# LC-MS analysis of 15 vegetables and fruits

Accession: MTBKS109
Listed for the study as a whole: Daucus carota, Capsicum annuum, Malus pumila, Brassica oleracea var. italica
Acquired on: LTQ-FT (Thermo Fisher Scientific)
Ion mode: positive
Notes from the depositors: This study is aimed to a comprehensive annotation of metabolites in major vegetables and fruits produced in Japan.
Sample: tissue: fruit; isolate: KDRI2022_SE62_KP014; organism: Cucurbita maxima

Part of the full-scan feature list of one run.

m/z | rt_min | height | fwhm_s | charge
330.154 | 37.28 | 2.4e4 | 20 | -
486.290 | 37.28 | 1.1e4 | 13 | -
962.239 | 37.28 | 8.2e3 | 55 | -
366.040 | 37.28 | 5.9e3 | 17 | -
235.169 | 37.28 | 3.2e3 | 30 | -
675.320 | 37.34 | 2.0e4 | 12 | -
647.230 | 37.34 | 1.9e4 | 17 | -
642.276 | 37.34 | 1.5e4 | 13 | -
455.131 | 37.34 | 1.1e4 | 15 | -
335.109 | 37.34 | 8.5e3 | 13 | -
462.232 | 37.34 | 6.6e3 | 15 | -
261.087 | 37.41 | 3.7e4 | 21 | 1
343.175 | 37.41 | 2.4e4 | 19 | -
520.297 | 37.41 | 2.4e4 | 18 | -
475.239 | 37.41 | 1.9e4 | 18 | -
747.087 | 37.41 | 1.0e4 | 48 | -
508.216 | 37.41 | 5.8e3 | 48 | -
497.223 | 37.41 | 5.4e3 | 17 | -
847.055 | 37.41 | 4.5e3 | 36 | -
511.179 | 37.48 | 1.3e4 | 14 | -
527.152 | 37.48 | 1.1e4 | 19 | -
489.196 | 37.54 | 5.1e4 | 21 | 1
471.185 | 37.54 | 3.8e4 | 19 | 1
506.222 | 37.54 | 2.2e4 | 21 | -
1066.227 | 37.54 | 2.0e4 | 14 | 2
400.217 | 37.54 | 1.8e4 | 17 | -
309.096 | 37.54 | 1.1e4 | 24 | -
534.254 | 37.54 | 1.1e4 | 14 | -
459.129 | 37.54 | 8.9e3 | 17 | -
428.249 | 37.54 | 8.7e3 | 12 | -
785.370 | 37.54 | 7.8e3 | 20 | -
546.292 | 37.59 | 4.7e4 | 16 | 1
367.211 | 37.59 | 3.4e4 | 16 | -
408.132 | 37.59 | 2.3e4 | 20 | -
675.748 | 37.59 | 1.4e4 | 78 | -
668.222 | 37.59 | 6.7e3 | 31 | -
317.159 | 37.59 | 5.3e3 | 12 | -
349.200 | 37.65 | 4.3e4 | 22 | 1
406.242 | 37.65 | 1.7e4 | 15 | -
434.274 | 37.65 | 9.6e3 | 12 | -
